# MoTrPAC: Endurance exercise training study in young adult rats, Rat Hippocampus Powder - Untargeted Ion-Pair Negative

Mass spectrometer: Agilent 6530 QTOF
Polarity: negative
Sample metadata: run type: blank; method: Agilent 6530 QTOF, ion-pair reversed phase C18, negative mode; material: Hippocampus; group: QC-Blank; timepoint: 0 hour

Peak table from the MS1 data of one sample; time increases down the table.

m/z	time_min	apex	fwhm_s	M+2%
794.880	2.38	1.5e3	57	-
594.942	2.38	1.4e3	8	-
630.867	2.38	1.2e3	29	-
334.977	2.38	1.1e3	17	-
396.875	2.38	1.1e3	54	-
132.923	2.38	1.0e3	44	-
456.931	2.38	1.0e3	14	-
629.886	2.38	9.5e2	7	-
729.926	2.38	8.0e2	12	-
550.953	2.40	1.4e3	61	-
472.863	2.40	1.4e3	28	-
560.965	2.40	1.2e3	7	-
629.874	2.40	1.1e3	18	-
678.952	2.40	1.0e3	7	-
390.965	2.40	9.6e2	15	-
808.845	2.40	8.7e2	17	-
692.814	2.40	7.4e2	7	-
788.880	2.40	7.3e2	20	-
652.833	2.42	1.4e3	9	-
736.927	2.42	1.2e3	8	-
695.914	2.42	9.9e2	14	-
920.949	2.42	9.0e2	28	-
538.930	2.42	8.7e2	18	-
729.853	2.42	8.4e2	9	-
884.976	2.42	7.7e2	7	-
916.903	2.42	7.1e2	9	-
382.013	2.43	1.1e3	7	-
513.953	2.43	9.5e2	14	-
721.980	2.43	9.4e2	16	-
618.913	2.45	1.9e3	15	-
612.910	2.45	1.3e3	25	-
676.944	2.45	1.3e3	31	-
535.915	2.45	8.0e2	9	-
511.950	2.47	1.7e3	48	-
429.949	2.47	1.5e3	39	-
460.911	2.47	1.3e3	27	-
707.878	2.47	1.2e3	26	-
620.926	2.47	1.1e3	19	-
820.965	2.47	1.1e3	10	-
575.950	2.47	1.1e3	16	-
758.941	2.47	1.0e3	38	-
778.912	2.47	9.8e2	11	-
734.841	2.47	9.5e2	7	-
822.944	2.47	8.8e2	19	-
785.007	2.47	7.9e2	12	-
450.917	2.48	1.7e3	14	-
593.952	2.48	1.6e3	34	-
536.911	2.48	1.6e3	24	-
710.883	2.48	1.6e3	30	-
732.844	2.48	1.3e3	25	-
682.955	2.48	1.2e3	53	-
436.073	2.48	1.2e3	47	-
232.870	2.48	1.2e3	15	-
790.884	2.48	1.1e3	6	-
832.906	2.48	1.0e3	19	-
748.818	2.48	1.0e3	9	-
704.977	2.48	9.9e2	16	-
540.979	2.48	8.8e2	9	-
217.854	2.50	1.9e3	32	-
554.868	2.50	1.8e3	8	-
696.919	2.50	1.6e3	29	-
700.926	2.50	1.4e3	18	-
693.922	2.50	1.2e3	28	-
478.879	2.50	1.0e3	52	-
858.917	2.50	9.7e2	43	-
772.906	2.50	8.9e2	22	-
876.888	2.50	8.8e2	13	-
717.954	2.50	8.5e2	11	-
546.869	2.50	7.7e2	9	-
726.987	2.50	7.3e2	11	-
626.875	2.52	1.5e3	24	-
716.885	2.52	1.3e3	14	-
675.950	2.52	1.1e3	68	-
832.921	2.52	1.0e3	17	-
631.879	2.52	1.0e3	23	-
660.931	2.52	8.8e2	8	-
840.946	2.52	8.4e2	9	-
735.922	2.52	8.0e2	10	-
553.969	2.52	7.9e2	11	-
726.845	2.53	1.3e3	31	-
578.932	2.53	1.3e3	40	-
762.963	2.53	1.3e3	15	-
340.994	2.53	1.2e3	35	-
796.889	2.53	1.1e3	22	-
296.899	2.53	1.1e3	9	-
711.883	2.53	1.1e3	30	-
713.870	2.53	1.0e3	6	-
810.849	2.53	9.7e2	9	-
633.955	2.53	7.9e2	20	-
566.861	2.53	7.7e2	12	-
702.917	2.53	7.5e2	8	-
733.934	2.53	7.3e2	15	-
412.932	2.55	1.4e3	50	-
654.921	2.55	1.2e3	7	-
752.892	2.55	1.1e3	16	-
447.920	2.55	1.1e3	25	-
669.939	2.55	8.3e2	9	-
551.886	2.55	7.9e2	17	-
893.901	2.55	7.4e2	13	-
587.001	2.57	1.9e3	14	-
654.843	2.57	1.6e3	30	-
512.933	2.57	1.4e3	13	-
528.901	2.57	1.2e3	11	-
642.874	2.57	1.0e3	8	-
750.907	2.57	9.5e2	11	-
490.829	2.57	9.3e2	9	-
651.929	2.57	9.2e2	19	-
588.794	2.57	9.0e2	8	-
637.874	2.57	8.1e2	9	-
760.938	2.57	7.5e2	6	-
652.842	2.58	1.2e3	23	-
599.964	2.58	1.2e3	36	-
608.910	2.58	1.1e3	31	-
693.914	2.58	1.0e3	7	-
646.836	2.58	7.9e2	16	-
851.916	2.58	7.8e2	6	-
770.819	2.58	7.6e2	9	-
696.988	2.60	9.7e2	12	-
736.899	2.60	9.3e2	7	-
940.917	2.60	9.0e2	15	-
790.875	2.60	8.8e2	6	-
852.901	2.60	7.2e2	12	-
612.904	2.62	1.7e3	30	-
59.015	2.62	1.4e3	12	-
604.975	2.62	1.2e3	22	-
784.868	2.62	1.0e3	6	-
832.805	2.62	8.8e2	10	-
559.966	2.62	8.7e2	13	-
531.979	2.62	8.2e2	11	-
910.808	2.62	8.0e2	15	-
529.922	2.63	2.0e3	31	-
99.926	2.63	1.7e3	92	-
769.913	2.63	1.3e3	36	-
605.909	2.63	1.0e3	16	-
613.923	2.63	1.0e3	13	-
512.940	2.63	9.9e2	7	-
530.915	2.63	8.9e2	19	-
714.890	2.65	1.5e3	22	-
636.884	2.65	1.5e3	13	-
618.920	2.65	1.4e3	28	-
530.910	2.65	1.2e3	16	-
792.875	2.65	1.1e3	7	-
663.859	2.65	7.1e2	10	-
587.933	2.67	7.2e2	8	-
656.948	2.68	1.6e3	8	-
610.913	2.68	1.2e3	6	-
665.849	2.68	8.2e2	8	-
575.945	2.70	7.4e2	12	-
623.881	2.70	7.2e2	13	-
560.961	2.72	1.3e3	10	-
496.929	2.72	1.0e3	5	-
892.909	2.72	9.1e2	8	-
650.843	2.72	8.8e2	18	-
750.817	2.72	7.4e2	12	-
698.936	2.73	1.5e3	29	-
648.834	2.73	1.1e3	16	-
611.145	2.73	7.9e2	13	-
874.894	2.73	7.8e2	6	-
792.905	2.75	8.9e2	5	-
512.932	2.75	8.5e2	8	-
428.932	2.75	7.1e2	12	-
622.974	2.77	1.0e3	22	-
496.875	2.77	9.6e2	8	-
635.947	2.77	8.5e2	11	-
982.011	2.77	7.6e2	8	-
702.933	2.77	7.3e2	8	-
851.912	2.77	7.2e2	8	-
658.938	2.78	2.0e3	22	-
340.994	2.78	1.3e3	16	-
572.834	2.78	1.2e3	34	-
478.877	2.78	1.0e3	5	-
704.976	2.78	9.6e2	22	-
595.949	2.78	9.0e2	11	-
826.811	2.78	7.7e2	12	-
694.910	2.80	1.6e3	16	-
536.912	2.80	1.3e3	25	-
689.906	2.80	1.1e3	6	-
572.936	2.80	9.3e2	9	-
880.933	2.80	7.6e2	6	-
834.896	2.80	7.1e2	8	-
517.958	2.82	1.0e3	16	-
762.964	2.82	9.6e2	17	-
436.949	2.82	9.4e2	8	-
790.877	2.82	8.8e2	16	-
607.902	2.82	8.2e2	19	-
460.905	2.82	8.1e2	16	-
525.904	2.82	8.0e2	12	-
622.924	2.82	7.0e2	12	-
822.931	2.83	8.8e2	6	-
531.918	2.83	8.3e2	6	-
792.874	2.83	8.2e2	10	-
368.918	2.83	8.0e2	15	-
291.988	2.83	8.0e2	4	-
744.993	2.83	7.4e2	13	-
634.879	2.85	1.5e3	8	-
452.912	2.85	1.3e3	15	-
118.926	2.85	1.0e3	48	-
528.907	2.85	1.0e3	22	-
390.857	2.85	8.5e2	18	-
718.871	2.85	8.3e2	15	-
